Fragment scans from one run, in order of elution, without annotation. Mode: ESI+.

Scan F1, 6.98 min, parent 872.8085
+++ 50-100%: [101.067 / 187.142 / 284.125]
++ 15-50%: [86.092 / 120.077 / 129.099 / 215.139 / 343.200 / 447.188 / 793.447]
+ 0-15%: [84.040 / 136.073 / 187.071 / 188.145 / 350.134 / 419.199 / 575.327 / 722.405]

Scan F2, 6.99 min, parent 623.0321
+++ 50-100%: [540.006 / 623.034]
++ 15-50%: [331.951 / 393.971 / 413.974 / 455.987 / 475.995 / 477.990 / 558.026]
+ 0-15%: [209.076 / 210.079 / 351.957 / 353.166 / 367.171 / 415.980 / 457.983]

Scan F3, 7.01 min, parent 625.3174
+++ 50-100%: [622.031]
++ 15-50%: [623.035]
+ 0-15%: [123.039 / 123.076 / 137.057 / 209.083 / 221.115 / 267.120 / 309.134 / 325.170 / 393.975 / 413.980 / 457.972 / 475.984 / 477.989 / 540.010 / 541.013 / 558.021]

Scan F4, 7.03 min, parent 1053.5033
+++ 50-100%: [255.100 / 273.107 / 386.193 / 515.237 / 598.276 / 669.311]
++ 15-50%: [326.174 / 358.198 / 425.216 / 512.250 / 616.286 / 659.312 / 660.321 / 670.311 / 687.318 / 758.383 / 873.405 / 875.383]

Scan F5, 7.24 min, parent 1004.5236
+++ 50-100%: [101.067 / 136.073 / 187.143 / 215.139 / 447.188]
++ 15-50%: [84.039 / 267.117 / 283.130 / 284.125 / 343.198 / 560.272 / 789.407]
+ 0-15%: [104.050 / 230.150 / 232.166 / 265.118 / 295.114 / 448.192]

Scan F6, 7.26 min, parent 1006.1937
+++ 50-100%: [101.067 / 136.074 / 187.143 / 215.139 / 283.131 / 343.199]
++ 15-50%: [84.040 / 104.048 / 267.117 / 284.126 / 295.110 / 395.156 / 447.191 / 532.277 / 560.263]
+ 0-15%: [188.143 / 419.189 / 789.410]

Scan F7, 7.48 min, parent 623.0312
+++ 50-100%: [540.009 / 623.029]
++ 15-50%: [121.056 / 184.070 / 307.151 / 393.970 / 413.982 / 475.995 / 477.993 / 541.015 / 558.016]
+ 0-15%: [193.083 / 209.077 / 289.941 / 331.953 / 397.183]

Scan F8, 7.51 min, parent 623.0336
+++ 50-100%: [540.008 / 623.034]
++ 15-50%: [393.975 / 413.982 / 457.977 / 475.997 / 477.991 / 558.017]
+ 0-15%: [165.049 / 221.113 / 237.111 / 295.118 / 311.146 / 321.138 / 331.957 / 351.966 / 455.990 / 478.998]

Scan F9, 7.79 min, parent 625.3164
+++ 50-100%: [622.027]
++ 15-50%: [540.005 / 623.034]
+ 0-15%: [121.059 / 123.039 / 137.057 / 209.077 / 251.120 / 279.120 / 323.184 / 335.168 / 393.971 / 413.980 / 415.965 / 455.986 / 475.981 / 477.987 / 558.018]

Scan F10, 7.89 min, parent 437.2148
+++ 50-100%: [266.285]
++ 15-50%: [284.296]
+ 0-15%: [123.035 / 142.024 / 155.009 / 223.094 / 267.287 / 285.296 / 307.160 / 364.264 / 421.290 / 435.237 / 437.218]

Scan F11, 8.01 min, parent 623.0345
+++ 50-100%: [540.006 / 623.037]
++ 15-50%: [123.036 / 137.056 / 307.154 / 309.132 / 393.973 / 413.978 / 477.988 / 558.017]
+ 0-15%: [209.081 / 290.925 / 331.952 / 353.946 / 371.964 / 415.979 / 475.990]

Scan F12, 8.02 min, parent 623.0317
+++ 50-100%: [540.006 / 623.031]
++ 15-50%: [115.073 / 123.035 / 181.087 / 193.080 / 279.118 / 289.939 / 291.156 / 323.147 / 331.944 / 351.957 / 455.984 / 475.992 / 477.985 / 541.002 / 558.015]
+ 0-15%: [277.135]

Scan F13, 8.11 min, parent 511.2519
+++ 50-100%: [104.103 / 184.072]
++ 15-50%: [508.379 / 509.379]
+ 0-15%: [86.094 / 105.107 / 124.995 / 166.064 / 185.077 / 293.137 / 383.180]

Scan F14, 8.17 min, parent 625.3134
+++ 50-100%: [622.031]
++ 15-50%: [540.010 / 623.034]
+ 0-15%: [123.041 / 181.082 / 253.104 / 283.021 / 311.944 / 323.149 / 341.158 / 341.311 / 393.970 / 413.973 / 455.990 / 475.996 / 477.993 / 558.017 / 623.323]

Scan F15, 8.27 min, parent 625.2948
+++ 50-100%: [622.030]
++ 15-50%: [540.009 / 623.034]
+ 0-15%: [123.038 / 123.080 / 235.127 / 251.124 / 311.142 / 323.152 / 337.168 / 367.167 / 393.972 / 415.970 / 455.985 / 475.991 / 477.993 / 541.013 / 558.022]

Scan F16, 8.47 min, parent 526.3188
+++ 50-100%: [184.072 / 341.306]
++ 15-50%: [88.072 / 104.103]
+ 0-15%: [86.092 / 88.035 / 89.074 / 98.981 / 105.109 / 106.083 / 124.998 / 155.007 / 173.018 / 185.076 / 258.109 / 342.309 / 354.302 / 524.369]

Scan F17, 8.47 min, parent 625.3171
+++ 50-100%: [622.029]
++ 15-50%: [540.008 / 623.034]
+ 0-15%: [104.106 / 193.084 / 195.097 / 223.095 / 309.129 / 323.146 / 331.955 / 339.148 / 381.200 / 393.976 / 413.976 / 475.989 / 477.992 / 541.008 / 558.018]

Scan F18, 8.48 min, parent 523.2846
+++ 50-100%: [184.072]
++ 15-50%: [104.104 / 341.307]
+ 0-15%: [83.080 / 85.097 / 86.091 / 88.071 / 98.980 / 105.108 / 124.997 / 155.009 / 173.021 / 185.074 / 258.111 / 342.309 / 354.301 / 506.363 / 507.367]

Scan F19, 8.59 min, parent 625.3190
+++ 50-100%: [622.032]
++ 15-50%: [123.042 / 540.008 / 623.040]
+ 0-15%: [165.050 / 207.101 / 267.120 / 293.133 / 309.137 / 309.172 / 335.182 / 353.164 / 393.969 / 455.992 / 475.995 / 477.985 / 541.008 / 558.013]

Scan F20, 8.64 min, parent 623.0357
+++ 50-100%: [540.010 / 623.034]
++ 15-50%: [121.058 / 123.038 / 137.057 / 285.966 / 309.171 / 323.150 / 393.976 / 395.972 / 413.981 / 415.967 / 455.993 / 475.998 / 477.992 / 494.012 / 558.019]
+ 0-15%: [295.148]

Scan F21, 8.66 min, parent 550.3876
+++ 50-100%: [184.072]
++ 15-50%: [104.103]
+ 0-15%: [69.066 / 86.093 / 111.075 / 123.040 / 124.997 / 185.077 / 199.035 / 255.120 / 258.110 / 295.120 / 307.149 / 309.134 / 367.321 / 368.334 / 532.385 / 550.387]

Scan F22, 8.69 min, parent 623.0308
+++ 50-100%: [540.007 / 623.034]
++ 15-50%: [123.038 / 137.058 / 179.102 / 267.119 / 331.958 / 393.967 / 413.973 / 415.980 / 475.991 / 477.995 / 541.005 / 558.020]
+ 0-15%: [153.056 / 255.120 / 311.149 / 341.311]

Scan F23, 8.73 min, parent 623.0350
+++ 50-100%: [540.008 / 623.035]
++ 15-50%: [123.039 / 123.079 / 165.090 / 193.083 / 237.112 / 295.151 / 331.953 / 335.185 / 361.273 / 393.969 / 455.987 / 475.991 / 477.988 / 541.016 / 558.024]
+ 0-15%: [99.039]

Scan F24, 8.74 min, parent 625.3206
+++ 50-100%: [622.033]
++ 15-50%: [123.039 / 540.009 / 623.036]
+ 0-15%: [137.053 / 179.064 / 193.083 / 279.114 / 293.142 / 309.141 / 325.167 / 413.974 / 415.975 / 475.994 / 477.987 / 541.023 / 558.017]

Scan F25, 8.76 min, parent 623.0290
+++ 50-100%: [540.004 / 623.034]
++ 15-50%: [123.038 / 137.055 / 184.069 / 325.169 / 352.946 / 393.971 / 455.999 / 475.994 / 477.989 / 558.019]
+ 0-15%: [139.070 / 291.936 / 341.154]

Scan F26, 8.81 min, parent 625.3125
+++ 50-100%: [622.031]
++ 15-50%: [623.032]
+ 0-15%: [123.041 / 137.054 / 193.080 / 197.079 / 209.081 / 223.092 / 237.116 / 251.126 / 253.106 / 295.152 / 323.146 / 393.963 / 455.993 / 477.986 / 540.008 / 558.019]

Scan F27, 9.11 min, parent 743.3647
+++ 50-100%: [184.072]
+ 0-15%: [123.040 / 137.054 / 179.104 / 181.086 / 185.074 / 193.084 / 195.098 / 197.079 / 211.095 / 255.126 / 263.129 / 313.158 / 327.172 / 367.177 / 605.549 / 606.557]

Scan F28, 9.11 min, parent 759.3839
+++ 50-100%: [184.073]
++ 15-50%: [123.039]
+ 0-15%: [124.997 / 138.054 / 149.130 / 165.052 / 168.063 / 181.082 / 183.062 / 185.076 / 197.080 / 209.075 / 267.119 / 295.160 / 325.165 / 399.190 / 442.214 / 577.516]

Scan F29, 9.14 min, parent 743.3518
+++ 50-100%: [184.073]
+ 0-15%: [86.092 / 123.040 / 153.052 / 181.081 / 185.077 / 197.075 / 209.078 / 223.095 / 251.126 / 253.107 / 255.123 / 295.154 / 329.157 / 335.188 / 349.209 / 381.194 / 605.556]

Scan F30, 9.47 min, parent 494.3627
+++ 50-100%: [322.348]
++ 15-50%: [323.352 / 340.357]
+ 0-15%: [69.066 / 98.980 / 109.096 / 155.009 / 181.082 / 184.071 / 193.082 / 209.076 / 237.108 / 293.133 / 341.359 / 420.327 / 421.324 / 476.350 / 494.356]

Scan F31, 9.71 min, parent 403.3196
+++ 50-100%: [403.321]
+ 0-15%: [95.081 / 123.039 / 177.086 / 184.074 / 197.078 / 401.306]

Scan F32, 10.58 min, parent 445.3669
+++ 50-100%: [445.367]
++ 15-50%: [255.119]
+ 0-15%: [109.100 / 123.038 / 239.093 / 443.358]

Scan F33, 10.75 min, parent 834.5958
+++ 50-100%: [184.072 / 236.237 / 264.269 / 492.481]
++ 15-50%: [237.241 / 265.270 / 493.484]
+ 0-15%: [123.040 / 185.074 / 224.238 / 252.268 / 254.251 / 255.119 / 256.264 / 267.117 / 282.280 / 462.473 / 474.465]

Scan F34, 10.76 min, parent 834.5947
+++ 50-100%: [184.072 / 236.237 / 264.269]
++ 15-50%: [237.239 / 254.248 / 265.273 / 282.280 / 492.479 / 493.481]
+ 0-15%: [123.039 / 181.082 / 224.237 / 237.108 / 252.269 / 255.253 / 283.283 / 361.275 / 474.469]

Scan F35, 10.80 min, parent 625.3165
+++ 50-100%: [622.029]
++ 15-50%: [123.039 / 181.084 / 623.026]
+ 0-15%: [137.055 / 209.079 / 239.125 / 255.120 / 267.120 / 293.138 / 295.149 / 321.133 / 323.150 / 325.166 / 331.954 / 393.971 / 455.990 / 540.001]

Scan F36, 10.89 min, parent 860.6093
+++ 50-100%: [262.253]
++ 15-50%: [184.072 / 263.257 / 280.265 / 518.497]
+ 0-15%: [181.081 / 185.076 / 250.254 / 251.260 / 256.265 / 264.264 / 281.264 / 311.147 / 488.482 / 500.485 / 501.495 / 519.495 / 842.599]

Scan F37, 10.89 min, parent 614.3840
+++ 50-100%: [138.053 / 264.269]
++ 15-50%: [123.041 / 265.274 / 282.280]
+ 0-15%: [126.053 / 137.056 / 144.065 / 168.065 / 181.082 / 186.076 / 204.085 / 223.090 / 237.110 / 252.269 / 313.159 / 329.156 / 520.513]

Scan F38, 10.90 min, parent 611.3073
+++ 50-100%: [138.053 / 264.269]
++ 15-50%: [265.273 / 282.277]
+ 0-15%: [96.041 / 123.037 / 126.052 / 139.057 / 144.064 / 165.053 / 168.064 / 186.076 / 204.088 / 223.095 / 237.107 / 252.273 / 253.109 / 520.515]

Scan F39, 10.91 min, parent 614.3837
+++ 50-100%: [138.053 / 264.268]
++ 15-50%: [168.064 / 265.274 / 282.279]
+ 0-15%: [96.039 / 98.056 / 121.060 / 123.038 / 126.052 / 137.055 / 139.056 / 144.062 / 181.083 / 186.076 / 204.085 / 252.269 / 520.511]

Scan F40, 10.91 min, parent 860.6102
+++ 50-100%: [262.254]
++ 15-50%: [184.071 / 280.265 / 518.495]
+ 0-15%: [86.092 / 123.039 / 185.075 / 250.252 / 256.265 / 263.257 / 264.269 / 281.265 / 488.485 / 500.485 / 501.489 / 502.496 / 519.498 / 520.503]

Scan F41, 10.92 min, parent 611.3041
+++ 50-100%: [138.053 / 264.269]
++ 15-50%: [265.273 / 282.280]
+ 0-15%: [96.039 / 109.096 / 123.038 / 126.053 / 137.059 / 139.057 / 144.062 / 168.064 / 181.079 / 186.075 / 204.087 / 252.270 / 279.120 / 283.280]

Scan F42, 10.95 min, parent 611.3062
+++ 50-100%: [138.052 / 264.268]
++ 15-50%: [282.284]
+ 0-15%: [121.059 / 123.039 / 126.053 / 137.054 / 144.063 / 168.061 / 181.082 / 186.077 / 204.085 / 237.112 / 252.268 / 265.270 / 267.124 / 293.133 / 520.511]

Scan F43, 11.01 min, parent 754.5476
+++ 50-100%: [184.072]
++ 15-50%: [146.978]
+ 0-15%: [86.092 / 95.082 / 123.038 / 124.997 / 137.055 / 165.048 / 193.083 / 237.110 / 255.122 / 281.131 / 363.293 / 411.204 / 549.486 / 571.469 / 695.464 / 754.543]

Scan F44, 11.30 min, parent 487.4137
+++ 50-100%: [487.414]
+ 0-15%: [93.071 / 113.057 / 123.039 / 137.052 / 179.106 / 181.086 / 197.075 / 207.100 / 209.075 / 255.119 / 271.114 / 485.398]

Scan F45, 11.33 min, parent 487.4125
+++ 50-100%: [487.415]
+ 0-15%: [123.040 / 137.053 / 137.095 / 165.088 / 181.084 / 191.067 / 193.079 / 237.109 / 255.122 / 269.140 / 485.393]

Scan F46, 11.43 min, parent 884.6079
+++ 50-100%: [884.607]
++ 15-50%: [184.072]
+ 0-15%: [123.040 / 165.050 / 181.082 / 195.063 / 219.136 / 251.123 / 267.116 / 305.982 / 311.144 / 389.310 / 399.196 / 437.248 / 627.534 / 723.550]

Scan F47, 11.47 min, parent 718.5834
+++ 50-100%: [184.072]
++ 15-50%: [538.520]
+ 0-15%: [121.099 / 123.039 / 124.998 / 185.075 / 193.080 / 197.076 / 256.261 / 264.267 / 282.278 / 300.290 / 301.293 / 318.302 / 361.276 / 520.526 / 539.525 / 556.531]

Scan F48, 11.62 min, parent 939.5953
+++ 50-100%: [939.594]
++ 15-50%: [123.040]
+ 0-15%: [139.071 / 165.052 / 184.075 / 191.069 / 197.079 / 211.093 / 237.108 / 267.121 / 350.116 / 399.206 / 409.215 / 528.302 / 539.247 / 937.562]

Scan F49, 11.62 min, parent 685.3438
+++ 50-100%: [184.072]
+ 0-15%: [121.059 / 123.038 / 137.054 / 181.083 / 183.060 / 195.101 / 197.078 / 209.079 / 237.106 / 253.105 / 255.123 / 323.146 / 325.166 / 329.154 / 341.158 / 381.185 / 383.165]

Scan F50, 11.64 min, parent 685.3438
+++ 50-100%: [184.073]
++ 15-50%: [123.039]
+ 0-15%: [137.057 / 181.079 / 193.084 / 195.099 / 209.076 / 237.108 / 251.124 / 253.111 / 255.118 / 309.167 / 313.162 / 325.168 / 329.153 / 341.156 / 369.189 / 383.204]

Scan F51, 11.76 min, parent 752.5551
+++ 50-100%: [184.071]
++ 15-50%: [361.275 / 387.291]
+ 0-15%: [95.082 / 109.097 / 119.083 / 121.099 / 123.038 / 124.998 / 185.075 / 209.078 / 223.093 / 292.300 / 362.279 / 363.283 / 388.298 / 390.275 / 392.294]

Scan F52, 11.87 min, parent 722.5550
+++ 50-100%: [184.072 / 722.555]
+ 0-15%: [123.039 / 124.997 / 181.082 / 185.073 / 193.083 / 195.096 / 223.090 / 235.131 / 255.118 / 266.287 / 279.267 / 280.278 / 361.274 / 362.276 / 364.262 / 385.186]

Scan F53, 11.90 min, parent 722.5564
+++ 50-100%: [184.072 / 722.555]
++ 15-50%: [361.274]
+ 0-15%: [95.082 / 123.038 / 133.099 / 137.054 / 181.085 / 185.076 / 193.085 / 235.130 / 266.285 / 279.269 / 309.169 / 329.155 / 337.274 / 364.265 / 385.183]

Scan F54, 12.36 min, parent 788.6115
+++ 50-100%: [184.072]
+ 0-15%: [86.093 / 109.095 / 123.038 / 137.054 / 165.052 / 181.083 / 183.061 / 185.076 / 197.078 / 223.095 / 251.122 / 329.161 / 603.537 / 604.541 / 605.552 / 606.550 / 731.501]

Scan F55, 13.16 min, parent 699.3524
+++ 50-100%: [184.072]
++ 15-50%: [123.039 / 137.053 / 181.082 / 223.093 / 237.111 / 399.201]
+ 0-15%: [195.097 / 197.076 / 209.075 / 235.128 / 239.129 / 253.106 / 255.121 / 267.120 / 337.279 / 341.160 / 697.612]

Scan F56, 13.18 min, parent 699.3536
+++ 50-100%: [184.073]
++ 15-50%: [123.039 / 181.082 / 237.112]
+ 0-15%: [137.055 / 179.067 / 193.084 / 197.080 / 209.081 / 223.094 / 253.107 / 255.121 / 267.117 / 295.149 / 341.160 / 365.154 / 381.190 / 697.612]

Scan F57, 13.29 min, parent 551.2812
+++ 50-100%: [123.038 / 193.085]
++ 15-50%: [137.055 / 179.069 / 181.083 / 195.100 / 235.129 / 237.109 / 239.089 / 251.127 / 253.107 / 255.123 / 271.117 / 279.126 / 293.141 / 293.177 / 295.155 / 307.153]

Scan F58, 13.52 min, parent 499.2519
+++ 50-100%: [123.039]
++ 15-50%: [121.060 / 137.055 / 181.083 / 183.062 / 193.080 / 237.108 / 251.128 / 253.106 / 253.139 / 255.121 / 267.121]
+ 0-15%: [179.103 / 195.101 / 197.078 / 221.116 / 223.092 / 369.185]

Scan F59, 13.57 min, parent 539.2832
+++ 50-100%: [282.279]
++ 15-50%: [123.038 / 283.282 / 299.307]
+ 0-15%: [121.059 / 137.054 / 181.081 / 193.084 / 195.097 / 209.078 / 221.114 / 223.093 / 237.109 / 253.138 / 267.123 / 281.296 / 295.149 / 300.309]

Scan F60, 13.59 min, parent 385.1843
+++ 50-100%: [183.062 / 255.121]
++ 15-50%: [121.061 / 123.039 / 137.055 / 179.068 / 181.082 / 197.078]
+ 0-15%: [80.021 / 135.077 / 165.052 / 193.081 / 197.115 / 209.073 / 251.124 / 253.109 / 256.126 / 383.201]

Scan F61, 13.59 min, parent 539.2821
+++ 50-100%: [282.281]
++ 15-50%: [123.039 / 137.055 / 181.081 / 193.083 / 283.285]
+ 0-15%: [165.051 / 223.094 / 235.132 / 237.110 / 251.125 / 253.140 / 255.122 / 279.126 / 281.295 / 297.128 / 299.306 / 537.262]

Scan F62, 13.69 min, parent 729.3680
+++ 50-100%: [685.438 / 686.442]
+ 0-15%: [123.038 / 137.057 / 184.072 / 193.084 / 197.084 / 255.122 / 267.126 / 341.159 / 369.191 / 385.181 / 542.494 / 543.491 / 687.444 / 688.449 / 726.457 / 727.618]

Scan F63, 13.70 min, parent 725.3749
+++ 50-100%: [685.438]
++ 15-50%: [686.441]
+ 0-15%: [123.039 / 137.055 / 181.081 / 193.084 / 223.096 / 367.183 / 439.204 / 495.273 / 542.489 / 551.334 / 607.392 / 666.492 / 687.444]

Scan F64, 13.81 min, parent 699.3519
+++ 50-100%: [184.072]
++ 15-50%: [123.038]
+ 0-15%: [137.055 / 181.083 / 183.063 / 207.097 / 237.107 / 255.120 / 265.141 / 293.133 / 323.147 / 329.159 / 341.159 / 369.187 / 381.190 / 383.170 / 383.206 / 399.201]

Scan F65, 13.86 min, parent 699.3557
+++ 50-100%: [184.073]
++ 15-50%: [123.040 / 181.082 / 255.121]
+ 0-15%: [137.055 / 183.067 / 193.082 / 195.098 / 197.078 / 209.078 / 221.112 / 237.111 / 267.123 / 311.150 / 313.166 / 329.156 / 385.183 / 397.177]

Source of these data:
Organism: Homo sapiens
Mass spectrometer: maXis
Preparation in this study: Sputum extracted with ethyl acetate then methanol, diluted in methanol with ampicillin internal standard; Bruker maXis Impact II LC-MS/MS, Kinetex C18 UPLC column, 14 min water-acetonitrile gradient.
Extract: ethyl acetate and methanol
Method: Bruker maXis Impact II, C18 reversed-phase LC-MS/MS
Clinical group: cystic fibrosis
Material: sputum
Study: Longitudinal CF Sputum Samples
